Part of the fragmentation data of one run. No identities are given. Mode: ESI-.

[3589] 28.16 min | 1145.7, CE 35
857.2: 48
1041.3: 1000
1045.3: 66
1074.8: 61
1080.9: 89
1097.9: 190
1098.8: 602
1099.8: 117
1100.5: 55
1126.6: 89

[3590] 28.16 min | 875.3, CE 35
625.8: 56
668.1: 94
710.1: 254
727.8: 1000
828.2: 111
828.8: 854

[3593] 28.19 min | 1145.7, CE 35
857.0: 163
981.2: 107
1038.8: 121
1041.2: 1000
1081.4: 295
1097.8: 263
1098.9: 414
1099.9: 192
1121.5: 105
1130.1: 97

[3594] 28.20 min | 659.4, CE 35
590.0: 24
591.9: 21
599.3: 1000
600.4: 363
613.2: 22

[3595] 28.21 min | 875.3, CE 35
625.7: 41
668.2: 94
710.0: 187
727.9: 1000
827.3: 22
828.7: 833

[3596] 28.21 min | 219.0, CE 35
160.8: 1000
161.9: 68
172.9: 27
175.0: 27

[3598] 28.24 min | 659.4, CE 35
589.9: 26
599.3: 1000
600.3: 300
613.0: 21

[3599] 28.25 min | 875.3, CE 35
625.7: 51
668.2: 104
710.0: 223
727.8: 1000
828.7: 890

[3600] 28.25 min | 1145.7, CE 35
742.5: 47
793.6: 42
936.3: 65
1041.3: 1000
1081.5: 82
1087.4: 44
1098.3: 125
1099.2: 437
1100.3: 37
1107.3: 44

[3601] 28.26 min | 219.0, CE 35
160.8: 1000
161.8: 56
172.9: 27
174.9: 23

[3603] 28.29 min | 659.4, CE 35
589.8: 24
591.8: 24
599.3: 1000
600.2: 329
613.0: 25

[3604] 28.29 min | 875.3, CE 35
625.4: 23
668.1: 115
710.0: 290
727.8: 1000
827.9: 85
828.7: 762

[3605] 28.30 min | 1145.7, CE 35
907.4: 120
923.2: 161
965.6: 105
1041.2: 1000
1064.0: 115
1076.6: 105
1081.6: 193
1097.6: 166
1098.8: 372
1099.8: 139

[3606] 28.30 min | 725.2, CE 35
255.1: 261
257.1: 151
284.0: 394
285.0: 482
309.1: 90
327.0: 173
575.1: 888
576.1: 277
593.0: 1000
594.1: 367

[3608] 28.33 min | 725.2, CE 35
255.0: 284
257.0: 102
284.0: 336
285.0: 380
309.0: 121
327.0: 249
575.0: 985
576.0: 333
593.1: 1000
594.2: 281

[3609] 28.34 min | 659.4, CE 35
590.0: 26
599.3: 1000
600.3: 302
613.2: 30

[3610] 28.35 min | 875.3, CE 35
625.9: 33
668.0: 104
710.0: 230
727.8: 1000
828.7: 798

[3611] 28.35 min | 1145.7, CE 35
716.4: 33
725.2: 77
857.0: 70
960.5: 65
1041.3: 1000
1081.7: 90
1097.6: 40
1099.0: 578
1111.3: 43
1126.8: 88

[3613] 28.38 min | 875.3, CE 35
625.8: 46
668.2: 93
710.0: 218
727.8: 1000
810.5: 22
828.2: 132
828.8: 671

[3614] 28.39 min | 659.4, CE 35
590.0: 34
599.3: 1000
600.3: 375

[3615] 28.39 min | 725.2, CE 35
255.1: 245
257.1: 142
284.0: 494
285.1: 464
327.1: 301
575.1: 963
576.1: 297
593.1: 1000
594.2: 247
678.0: 112

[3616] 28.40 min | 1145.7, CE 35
982.5: 54
1041.1: 1000
1052.1: 76
1078.0: 59
1081.2: 135
1098.5: 90
1099.3: 373
1109.1: 89
1127.0: 100
1129.9: 38

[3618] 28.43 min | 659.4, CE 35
589.9: 26
599.3: 1000
600.4: 336
611.9: 20
613.0: 21

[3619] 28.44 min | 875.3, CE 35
625.9: 36
668.2: 98
710.1: 196
727.8: 1000
828.7: 818

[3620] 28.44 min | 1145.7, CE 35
966.4: 91
1017.5: 75
1041.4: 1000
1081.3: 245
1086.7: 87
1097.5: 98
1098.6: 249
1099.4: 143
1100.1: 124
1126.9: 104

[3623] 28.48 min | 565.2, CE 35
327.1: 588
328.1: 119
339.0: 1000
340.2: 188
356.7: 465
357.8: 80
496.9: 43
517.9: 54
518.7: 164
519.8: 33

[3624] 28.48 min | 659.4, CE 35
589.9: 27
599.3: 1000
600.3: 346
611.7: 24

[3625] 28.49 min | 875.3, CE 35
625.9: 47
668.1: 74
710.0: 221
727.8: 1000
828.3: 222
828.9: 742

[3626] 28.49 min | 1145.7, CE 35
738.9: 118
1024.8: 53
1041.2: 1000
1052.2: 74
1080.8: 63
1081.6: 183
1098.4: 159
1099.2: 269
1100.2: 90
1101.0: 105

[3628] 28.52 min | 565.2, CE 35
327.1: 665
328.2: 79
339.1: 1000
340.1: 233
356.1: 53
356.8: 410
357.8: 56
517.9: 67
518.7: 135
519.7: 29

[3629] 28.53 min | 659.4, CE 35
590.8: 22
592.0: 20
599.3: 1000
600.3: 318
613.1: 29

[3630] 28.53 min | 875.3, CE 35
625.7: 51
668.2: 123
710.0: 248
727.3: 135
728.0: 972
810.6: 20
827.2: 21
828.7: 1000

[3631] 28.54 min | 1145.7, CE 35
624.1: 127
1041.2: 1000
1081.3: 225
1098.1: 110
1098.7: 287
1099.3: 148
1103.4: 63
1125.3: 108
1126.9: 55
1129.7: 89

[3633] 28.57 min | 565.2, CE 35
327.1: 577
328.1: 87
339.0: 1000
340.2: 156
356.2: 81
356.8: 360
357.8: 35
505.2: 22
518.7: 134
519.6: 26

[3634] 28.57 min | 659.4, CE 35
590.0: 25
599.3: 1000
600.3: 299
613.2: 43

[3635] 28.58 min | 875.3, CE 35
625.8: 51
668.1: 124
709.9: 234
727.8: 1000
827.4: 27
828.7: 856

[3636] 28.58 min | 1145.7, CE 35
1041.2: 1000
1081.6: 98
1093.1: 112
1098.7: 625
1099.4: 100
1106.4: 100
1108.4: 105
1125.1: 133
1126.4: 102
1127.4: 155

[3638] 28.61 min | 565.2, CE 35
327.1: 568
328.2: 80
339.1: 1000
340.2: 130
356.7: 406
357.8: 38
518.6: 131
519.7: 23

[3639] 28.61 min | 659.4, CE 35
589.8: 23
599.3: 1000
600.3: 322
613.4: 42

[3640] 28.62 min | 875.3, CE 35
625.9: 39
668.2: 100
710.1: 198
727.8: 1000
828.7: 812

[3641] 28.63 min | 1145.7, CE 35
981.0: 74
1036.9: 69
1041.2: 1000
1075.7: 61
1081.2: 98
1081.9: 64
1097.2: 104
1098.8: 375
1121.9: 84
1126.7: 67

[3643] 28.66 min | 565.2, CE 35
207.0: 21
327.1: 663
328.2: 92
339.1: 1000
340.1: 170
355.9: 30
356.7: 376
357.9: 38
505.1: 27
518.6: 111

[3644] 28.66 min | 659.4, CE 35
589.8: 31
599.3: 1000
600.3: 287
611.6: 21

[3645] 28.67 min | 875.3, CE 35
625.8: 38
668.2: 85
710.1: 226
727.2: 72
727.9: 1000
828.2: 166
828.8: 689

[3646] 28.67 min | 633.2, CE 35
301.1: 530
323.0: 880
385.0: 411
413.1: 539
470.7: 528
585.3: 862
586.0: 390
586.7: 1000
589.0: 367
614.5: 437

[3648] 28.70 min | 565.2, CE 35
327.0: 463
328.2: 83
339.0: 1000
340.2: 156
356.7: 423
357.8: 29
518.5: 151
519.7: 20

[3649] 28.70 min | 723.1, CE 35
609.0: 136
675.0: 33
676.7: 1000

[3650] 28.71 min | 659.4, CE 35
592.0: 22
599.3: 1000
600.3: 312
613.0: 21
613.9: 20

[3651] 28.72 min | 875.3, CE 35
625.9: 54
668.1: 104
710.0: 235
727.8: 1000
828.2: 88
828.8: 718

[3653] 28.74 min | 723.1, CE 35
609.0: 139
675.0: 41
676.8: 1000

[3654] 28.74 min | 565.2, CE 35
327.1: 523
328.2: 108
339.1: 1000
340.2: 248
356.7: 413
357.8: 48
517.5: 70
518.5: 125
519.5: 59
521.1: 52

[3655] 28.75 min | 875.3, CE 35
625.7: 39
668.2: 98
709.9: 208
727.9: 1000
828.1: 144
828.8: 725

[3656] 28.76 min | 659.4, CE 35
589.9: 20
599.3: 1000
600.4: 338
613.1: 23

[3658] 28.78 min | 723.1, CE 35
609.0: 118
674.9: 45
676.7: 1000

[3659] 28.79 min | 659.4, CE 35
599.3: 1000
600.4: 333
611.8: 21
613.2: 37

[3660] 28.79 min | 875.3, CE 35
625.7: 37
668.2: 89
709.9: 213
727.8: 1000
828.7: 833

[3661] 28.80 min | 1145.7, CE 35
529.9: 92
857.6: 181
1041.3: 1000
1081.4: 222
1096.6: 115
1097.5: 277
1098.7: 602
1125.4: 172
1126.2: 92
1127.1: 246

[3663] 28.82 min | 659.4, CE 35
589.9: 27
599.3: 1000
600.3: 346

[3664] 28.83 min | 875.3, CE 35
625.7: 55
668.1: 115
710.1: 197
727.8: 1000
828.7: 805

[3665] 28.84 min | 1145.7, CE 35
1024.1: 116
1041.2: 1000
1053.8: 134
1081.4: 219
1098.4: 125
1099.2: 619
1100.1: 125
1115.0: 139
1125.3: 306
1127.2: 135
